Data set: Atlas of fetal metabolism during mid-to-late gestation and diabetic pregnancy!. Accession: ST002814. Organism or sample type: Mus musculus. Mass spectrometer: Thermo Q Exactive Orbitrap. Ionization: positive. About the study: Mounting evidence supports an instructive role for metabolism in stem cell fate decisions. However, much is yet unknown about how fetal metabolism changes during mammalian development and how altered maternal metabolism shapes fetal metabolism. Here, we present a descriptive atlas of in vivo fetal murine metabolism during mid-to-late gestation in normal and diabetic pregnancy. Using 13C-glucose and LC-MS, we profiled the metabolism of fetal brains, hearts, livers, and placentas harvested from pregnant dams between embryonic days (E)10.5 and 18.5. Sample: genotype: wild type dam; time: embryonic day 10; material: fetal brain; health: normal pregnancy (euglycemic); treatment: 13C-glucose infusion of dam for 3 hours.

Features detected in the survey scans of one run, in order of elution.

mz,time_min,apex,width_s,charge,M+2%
80.948,6.73,2.1e4,23,-,-
360.139,6.73,2.0e4,26,-,-
189.106,6.73,1.9e4,16,-,-
669.178,6.73,1.9e4,20,-,-
209.987,6.73,1.8e4,16,-,-
196.007,6.73,1.7e4,16,-,-
350.101,6.73,1.7e4,16,-,-
228.107,6.73,1.7e4,30,-,-
401.176,6.73,1.6e4,26,-,-
171.138,6.73,1.6e4,43,-,-
165.076,6.73,1.5e4,16,-,-
176.128,6.73,1.4e4,16,-,-
174.112,6.73,1.3e4,40,-,-
380.096,6.73,1.3e4,13,-,-
135.085,6.73,1.3e4,16,-,-
192.050,6.73,1.2e4,26,-,-
309.041,6.73,1.1e4,13,-,-
190.082,6.73,1.1e4,13,-,-
174.076,6.73,1.0e4,30,-,-
188.092,6.73,9.6e3,26,-,-
212.081,6.78,5.6e4,30,-,-
231.097,6.78,5.4e4,59,-,-
211.088,6.78,4.8e4,23,-,-
260.171,6.78,3.2e4,23,-,-
212.117,6.78,3.0e4,46,-,-
221.042,6.78,2.9e4,26,-,-
205.118,6.78,2.4e4,33,-,-
422.105,6.78,2.0e4,33,-,-
332.185,6.78,1.5e4,40,-,-
292.102,6.78,1.4e4,16,-,-
156.984,6.78,1.2e4,20,-,-
207.134,6.78,1.2e4,23,-,-
208.078,6.78,1.1e4,13,-,-
191.102,6.84,1.1e5,23,-,-
276.191,6.84,9.2e4,20,-,-
406.131,6.84,8.7e4,33,1,-
120.051,6.84,7.1e4,26,-,-
209.068,6.84,5.4e4,72,-,-
212.074,6.84,4.5e4,23,-,-
218.044,6.84,3.0e4,23,-,-
